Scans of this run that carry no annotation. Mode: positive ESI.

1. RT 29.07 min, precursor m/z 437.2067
           m/z (Th) RelativeIntensity %
            119.081                   7
            120.092                   8
            128.989                   7
            132.099                   8
            156.977                   7
            157.058                  13
            166.036                   7
            169.053                   7
            185.010                   7
            191.185                   7
            194.995                   7
            206.969                   8
            217.045                   7
            236.238                   7
            243.093                   8
            252.797                   7
            259.099                   9
            273.100                   7
            281.039                   7
            303.118                 100
            304.122                  16
            337.103                   9
            344.886                   8
            371.269                   7
            378.212                   7
            408.935                   7
            419.284                   7
            435.273                  11

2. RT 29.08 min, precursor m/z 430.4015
           m/z (Th) RelativeIntensity %
            107.087                   7
            119.085                  26
            129.054                   3
            133.065                   8
            135.081                  22
            311.294                 100
            312.298                  30
            313.301                   5

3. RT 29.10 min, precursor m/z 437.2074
           m/z (Th) RelativeIntensity %
            119.084                   8
            144.026                   8
            148.940                   7
            149.994                   7
            169.044                  16
            195.067                   8
            199.078                   8
            214.010                   8
            256.095                   7
            259.090                  10
            274.110                   7
            282.273                   7
            285.116                   8
            303.121                 100
            304.123                  18
            306.122                  11
            312.141                   7
            334.106                   7
            340.308                   8
            407.171                   7
            419.194                   9
            434.210                   8

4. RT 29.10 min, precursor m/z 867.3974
           m/z (Th) RelativeIntensity %
            453.167                 100
            454.170                  27
            455.167                  11

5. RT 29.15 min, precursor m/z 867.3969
           m/z (Th) RelativeIntensity %
            453.167                 100
            454.170                  22
            455.169                  10

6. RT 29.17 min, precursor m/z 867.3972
           m/z (Th) RelativeIntensity %
            453.168                 100
            454.170                  25
            455.169                  11

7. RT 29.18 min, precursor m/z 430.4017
           m/z (Th) RelativeIntensity %
            107.085                   5
            119.086                  22
            129.053                   4
            133.066                   4
            135.081                   8
            311.295                 100
            312.297                  24
            313.300                   4

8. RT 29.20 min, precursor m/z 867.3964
           m/z (Th) RelativeIntensity %
            453.167                 100
            454.170                  27
            455.168                  13

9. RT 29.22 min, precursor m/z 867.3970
           m/z (Th) RelativeIntensity %
            453.167                 100
            454.171                  30
            455.168                  12
            456.169                   3

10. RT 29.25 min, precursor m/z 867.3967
           m/z (Th) RelativeIntensity %
            453.167                 100
            454.171                  30
            455.168                  15

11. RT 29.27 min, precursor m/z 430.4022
           m/z (Th) RelativeIntensity %
            107.085                   4
            119.086                  12
            135.081                   9
            311.295                 100
            312.298                  24
            313.301                   5

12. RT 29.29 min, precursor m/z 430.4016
           m/z (Th) RelativeIntensity %
            107.085                   4
            119.086                  35
            133.066                   4
            135.081                  12
            311.295                 100
            312.297                  22
            313.303                   4

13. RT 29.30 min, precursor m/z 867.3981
           m/z (Th) RelativeIntensity %
            453.167                 100
            454.171                  26
            455.168                  12

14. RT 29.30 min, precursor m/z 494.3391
           m/z (Th) RelativeIntensity %
            104.107                   4
            125.001                  11
            184.073                 100
            185.075                  10

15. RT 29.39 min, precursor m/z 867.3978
           m/z (Th) RelativeIntensity %
            453.168                 100
            454.171                  29
            455.168                  10

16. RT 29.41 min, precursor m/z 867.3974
           m/z (Th) RelativeIntensity %
            453.168                 100
            454.171                  23
            455.169                  11

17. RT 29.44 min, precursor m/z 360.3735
           m/z (Th) RelativeIntensity %
             80.913                   8
             91.055                  53
             92.054                   6
            106.094                   6
            132.049                   6
            173.072                   6
            184.072                   7
            200.131                   6
            211.976                   6
            268.300                 100
            269.302                  19
            284.999                   6
            314.347                   6
            319.014                   6
            322.339                   7
            358.365                  10

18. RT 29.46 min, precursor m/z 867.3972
           m/z (Th) RelativeIntensity %
            453.167                 100
            454.171                  30
            455.169                  11
            456.166                   3

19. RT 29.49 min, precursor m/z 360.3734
           m/z (Th) RelativeIntensity %
             91.054                  22
             92.058                   6
            149.020                   6
            149.131                   5
            153.137                   6
            158.961                   6
            179.108                   6
            198.150                   6
            210.857                   5
            226.953                   6
            266.283                   6
            268.300                 100
            269.303                  19
            270.303                  10
            296.333                   5
            315.346                   6
            337.096                   6
            340.354                   5
            340.998                   5
            358.363                  14

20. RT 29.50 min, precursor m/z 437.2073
           m/z (Th) RelativeIntensity %
            103.058                   7
            107.013                   7
            110.975                   8
            121.041                   7
            135.085                   6
            141.017                   7
            146.983                   6
            157.063                   6
            161.099                   9
            164.989                   6
            169.047                  11
            173.012                  13
            184.075                   7
            185.085                   6
            229.079                   9
            250.186                   7
            259.098                  10
            297.309                   8
            299.261                   6
            303.119                 100
            304.063                   6
            304.125                  13
            305.123                   6
            335.119                   6
            369.685                   7
            415.097                   6
            416.283                   6
            435.074                   6

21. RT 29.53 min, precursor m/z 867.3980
           m/z (Th) RelativeIntensity %
            453.167                 100
            454.171                  26
            455.167                  12

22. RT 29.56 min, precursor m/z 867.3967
           m/z (Th) RelativeIntensity %
            437.195                   4
            453.167                 100
            454.170                  22
            455.167                  11

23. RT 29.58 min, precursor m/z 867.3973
           m/z (Th) RelativeIntensity %
            453.167                 100
            454.171                  28
            455.167                  12

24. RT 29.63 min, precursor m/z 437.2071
           m/z (Th) RelativeIntensity %
            105.068                   6
            119.086                  15
            120.028                   6
            141.038                   6
            157.071                   8
            162.987                   6
            166.039                   7
            170.007                   7
            174.065                   5
            174.989                   6
            184.072                   6
            213.019                   6
            238.011                   5
            258.998                   5
            259.091                  16
            270.308                   5
            298.218                   8
            299.255                   6
            303.118                 100
            304.122                  11
            330.981                   6
            331.972                   5
            335.892                   6
            353.232                   7
            391.161                   5
            392.035                   5
            393.150                   5
            395.087                   8

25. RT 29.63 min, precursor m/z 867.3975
           m/z (Th) RelativeIntensity %
            453.167                 100
            454.172                  26
            455.166                  13

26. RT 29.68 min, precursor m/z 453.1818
           m/z (Th) RelativeIntensity %
             91.055                   7
            109.100                  11
            113.132                   8
            125.001                   8
            133.099                   9
            134.106                  10
            140.964                   7
            149.136                  12
            155.011                   8
            166.093                   8
            173.024                  10
            185.099                   8
            194.002                   7
            198.988                   9
            216.069                   8
            219.206                   6
            220.220                   7
            223.130                   8
            237.226                   7
            238.226                   7
            242.241                   7
            280.258                   9
            282.090                   8
            311.257                 100
            312.263                  21
            313.277                   6
            350.372                   8
            453.187                  35

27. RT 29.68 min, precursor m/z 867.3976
           m/z (Th) RelativeIntensity %
            437.190                   4
            453.167                 100
            454.169                  29
            455.166                  11

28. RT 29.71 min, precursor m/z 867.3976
           m/z (Th) RelativeIntensity %
            453.168                 100
            454.171                  26
            455.168                  13

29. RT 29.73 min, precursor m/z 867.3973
           m/z (Th) RelativeIntensity %
            453.168                 100
            454.169                  27
            455.171                  12

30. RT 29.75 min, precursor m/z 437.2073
           m/z (Th) RelativeIntensity %
             93.064                   8
             99.043                   9
            119.083                  15
            123.119                   9
            135.081                  14
            136.089                   7
            146.988                   7
            169.045                   7
            173.022                  11
            179.066                   9
            184.891                  10
            186.975                   8
            190.998                   9
            202.990                   7
            203.027                   7
            210.090                   8
            212.196                  10
            229.086                   9
            241.885                   7
            259.097                   9
            260.103                   8
            273.103                   8
            289.108                   7
            303.120                 100
            304.124                  20
            304.156                   9
            305.121                   9
            404.952                   8

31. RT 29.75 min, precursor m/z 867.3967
           m/z (Th) RelativeIntensity %
            453.167                 100
            454.170                  28
            455.167                  11

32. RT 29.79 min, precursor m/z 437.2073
           m/z (Th) RelativeIntensity %
            119.090                   7
            120.091                   8
            121.097                   7
            125.024                   5
            131.050                   5
            135.114                   6
            145.093                   5
            152.896                   6
            157.019                   6
            166.042                   6
            182.028                   5
            184.075                   5
            209.014                   5
            229.088                   6
            237.107                   5
            243.229                   5
            259.091                  13
            271.241                   6
            290.124                   5
            297.141                   5
            303.120                 100
            304.131                  23
            305.129                   7
            338.061                   5
            375.110                   5
            393.655                   6
            407.183                   6
            435.278                   5

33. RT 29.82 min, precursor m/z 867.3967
           m/z (Th) RelativeIntensity %
            453.168                 100
            454.171                  28
            455.166                  13

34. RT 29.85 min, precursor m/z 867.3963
           m/z (Th) RelativeIntensity %
            453.168                 100
            454.171                  30
            455.169                  12
            456.169                   5

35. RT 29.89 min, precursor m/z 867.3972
           m/z (Th) RelativeIntensity %
            453.167                 100
            454.169                  23
            455.170                  15

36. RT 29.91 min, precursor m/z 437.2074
           m/z (Th) RelativeIntensity %
             91.056                   6
            107.007                   5
            107.085                   5
            120.087                   5
            135.079                   5
            135.114                   5
            154.024                   5
            156.126                   5
            158.077                   5
            169.984                   5
            175.039                   5
            184.079                   5
            185.895                   5
            213.075                   5
            223.109                   6
            229.083                   5
            245.087                   5
            259.089                   9
            278.920                   5
            283.103                   5
            283.246                   5
            299.198                   5
            299.260                   8
            303.120                 100
            303.190                   8
            304.124                  19
            305.124                   5
            378.467                   5

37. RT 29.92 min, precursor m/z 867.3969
           m/z (Th) RelativeIntensity %
            453.167                 100
            454.171                  27
            455.167                  11
            456.172                   3

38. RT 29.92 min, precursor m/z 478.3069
           m/z (Th) RelativeIntensity %
             91.056                   8
             93.070                  11
             95.083                  16
             97.076                   8
             97.106                   8
             98.986                   7
            107.085                   9
            109.103                  12
            111.080                   9
            115.077                   8
            121.101                   9
            123.113                  14
            133.101                  11
            135.119                  13
            136.121                   8
            147.118                   8
            149.131                   9
            151.114                   9
            161.138                   7
            184.073                  35
            193.157                   9
            216.062                  15
            263.235                  10
            337.273                 100
            338.274                  45
            339.287                  70
            340.290                  11
            343.122                   9

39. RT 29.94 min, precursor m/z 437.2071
           m/z (Th) RelativeIntensity %
             94.078                   7
            113.022                   8
            119.086                   9
            124.998                   7
            125.015                   8
            131.016                   7
            140.105                   9
            163.973                   8
            169.026                   7
            173.028                  10
            181.024                  11
            190.927                   7
            206.207                   7
            229.077                  12
            236.086                   7
            243.097                   8
            259.098                  28
            261.063                  10
            281.109                   7
            303.120                 100
            304.127                  14
            319.248                   7
            337.209                   8
            338.305                   9
            349.171                   8
            406.070                   8
            409.486                   8
            424.724                   7

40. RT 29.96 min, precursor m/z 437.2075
           m/z (Th) RelativeIntensity %
             95.085                   5
            100.940                   6
            107.011                   5
            119.091                   6
            120.093                   8
            130.030                   6
            143.814                   5
            145.102                   6
            157.062                   7
            169.051                   5
            186.196                   5
            230.091                   5
            231.084                   5
            273.103                   5
            297.923                   5
            302.231                   5
            303.120                 100
            304.120                  16
            333.198                   5
            371.353                   5
            377.159                   5
            378.189                   5
            388.923                   5
            407.177                   8
            412.065                   5
            413.078                   5
            416.484                   5
            432.730                   5

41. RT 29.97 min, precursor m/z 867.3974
           m/z (Th) RelativeIntensity %
            453.168                 100
            454.172                  21
            455.170                  14
            456.175                   3

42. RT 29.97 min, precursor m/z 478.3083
           m/z (Th) RelativeIntensity %
             95.086                  12
             99.059                   8
            105.071                   8
            107.086                  10
            109.102                  14
            119.087                  16
            121.101                  17
            123.118                  12
            124.014                   8
            125.099                  13
            133.101                  11
            135.118                  14
            137.133                  12
            147.115                  18
            149.132                  12
            160.113                   8
            184.072                  35
            263.237                  14
            294.856                   7
            306.284                   9
            337.273                 100
            338.275                  57
            339.289                  31
            340.298                   8
            437.199                   8
            439.202                   7
            464.308                  11
            476.225                   7

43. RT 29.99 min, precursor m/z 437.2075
           m/z (Th) RelativeIntensity %
            116.013                   4
            119.086                   7
            120.085                   6
            121.091                   4
            135.084                   4
            137.090                   4
            147.033                   3
            157.061                   4
            158.991                   3
            161.096                   3
            166.036                   4
            190.032                   3
            232.080                   4
            251.786                   4
            259.092                   9
            299.194                   4
            299.253                   3
            300.325                   4
            302.854                   5
            303.120                 100
            303.203                   4
            304.122                  10
            305.125                   4

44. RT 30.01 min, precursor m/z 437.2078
           m/z (Th) RelativeIntensity %
            119.084                   6
            135.078                  12
            138.091                   6
            169.047                   5
            210.067                   5
            231.142                   5
            259.092                  16
            260.096                   5
            265.055                   5
            288.099                   5
            299.255                   5
            299.328                   6
            303.121                 100
            304.122                  14
            305.211                   6
            377.163                   6
            380.749                   6
            418.893                   5

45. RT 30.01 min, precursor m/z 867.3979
           m/z (Th) RelativeIntensity %
            453.168                 100
            454.170                  24
            455.168                  10

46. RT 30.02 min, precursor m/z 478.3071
           m/z (Th) RelativeIntensity %
             95.085                   8
             96.092                   9
             97.101                   5
            107.087                  12
            109.102                  11
            110.105                   5
            111.114                   5
            121.104                   8
            123.117                  10
            133.099                   8
            135.115                   7
            137.131                   8
            139.111                   5
            147.119                   5
            161.137                   8
            163.151                   8
            184.070                  14
            189.168                   8
            190.170                   5
            193.161                   7
            205.194                   6
            216.063                   7
            263.237                   7
            299.258                   5
            337.273                 100
            338.275                  18
            339.288                  23
            340.289                   6

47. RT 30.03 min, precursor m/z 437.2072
           m/z (Th) RelativeIntensity %
            120.087                   6
            135.085                   7
            144.024                   5
            169.049                   6
            229.081                   7
            259.094                  13
            303.121                 100
            304.123                  19
            407.189                   6

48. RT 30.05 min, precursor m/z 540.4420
           m/z (Th) RelativeIntensity %
            115.077                   7
            135.077                   5
            146.980                   9
            155.146                   4
            169.087                   9
            169.151                   4
            170.088                   8
            181.085                   5
            184.073                  14
            197.078                  14
            198.081                   5
            199.069                   4
            214.819                   4
            217.952                   5
            241.108                  10
            270.278                 100
            270.973                   5
            271.281                  24
            279.123                   5
            288.287                   6
            297.170                  15
            298.166                   6
            337.275                   9
            338.269                   8
            424.482                   4
            438.203                   4
            479.188                   4
            483.247                   6

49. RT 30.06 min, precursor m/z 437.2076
           m/z (Th) RelativeIntensity %
            120.090                   7
            141.024                   5
            169.047                   8
            229.081                   9
            259.097                   8
            303.121                 100
            304.121                  21

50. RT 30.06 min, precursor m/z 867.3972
           m/z (Th) RelativeIntensity %
            453.167                 100
            454.170                  28
            455.168                  10

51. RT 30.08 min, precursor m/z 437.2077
           m/z (Th) RelativeIntensity %
            119.084                  11
            159.078                   6
            169.047                   5
            229.079                   6
            259.094                  10
            260.100                   5
            303.119                 100
            304.124                  12
            305.128                   6

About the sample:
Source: Homo sapiens
MS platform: maXis
Study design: Sputum samples from people with cystic fibrosis are compared with samples from non-CF (healthy) individuals by LC-MS/MS on a maXis instrument. The design supports a comparison of disease groups.
Clinical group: cystic fibrosis
Material: sputum
Method: maXis instrument, HPLC
Study: CF sputum HPLC CF v non-CF maxis
